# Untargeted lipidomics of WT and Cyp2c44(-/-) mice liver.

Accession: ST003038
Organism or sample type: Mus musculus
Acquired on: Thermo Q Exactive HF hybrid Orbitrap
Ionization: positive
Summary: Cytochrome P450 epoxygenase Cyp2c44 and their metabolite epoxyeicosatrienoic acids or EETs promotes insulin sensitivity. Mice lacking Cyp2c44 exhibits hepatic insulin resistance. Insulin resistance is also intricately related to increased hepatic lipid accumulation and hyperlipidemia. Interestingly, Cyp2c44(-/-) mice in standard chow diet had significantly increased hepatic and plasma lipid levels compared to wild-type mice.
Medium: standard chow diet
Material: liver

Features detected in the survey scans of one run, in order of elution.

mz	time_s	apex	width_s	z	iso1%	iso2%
636.557	36	1.1e6	10	1	43	-
316.176	36	1.0e6	42	1	17	-
272.150	36	9.8e5	42	-	-	-
276.181	36	9.3e5	28	-	-	-
203.223	52	2.7e6	42	1	12	-
202.216	56	1.8e6	41	-	-	-
243.183	75	3.2e6	4	2	29	-
485.358	75	1.4e6	6	-	-	-
292.202	76	1.5e6	10	1	15	-
200.175	77	1.5e6	13	1	18	-
204.171	78	9.3e6	11	1	9	-
225.207	78	2.0e6	13	-	-	-
241.202	78	1.1e6	9	-	-	-
378.900	79	9.0e6	8	1	6	7
770.852	79	8.2e6	7	1	15	4
446.887	79	8.1e6	8	1	6	9
216.923	79	7.2e6	8	-	-	-
310.913	79	6.2e6	8	1	5	6
514.874	79	6.2e6	8	1	6	8
838.840	79	5.6e6	7	1	16	-
420.884	79	5.1e6	8	1	5	34
352.897	79	4.9e6	8	-	-	-
582.862	79	4.6e6	8	1	7	8
488.872	79	4.2e6	8	1	7	31
906.827	79	3.8e6	7	1	17	-
556.860	79	3.6e6	8	1	9	29
650.851	79	3.6e6	7	1	11	-
624.848	79	2.9e6	7	1	10	34
718.838	79	2.9e6	7	1	12	-
974.814	79	2.8e6	7	1	19	-
284.910	79	2.4e6	8	-	-	-
218.920	79	2.3e6	8	-	-	-
692.836	79	2.2e6	7	-	-	-
786.826	79	2.2e6	7	1	14	-
1042.801	79	1.9e6	6	-	-	-
854.814	79	1.7e6	6	-	-	-
760.823	79	1.7e6	7	-	-	-
1110.788	79	1.4e6	6	-	-	-
285.228	79	1.4e6	7	-	-	-
354.894	79	1.4e6	8	-	-	-
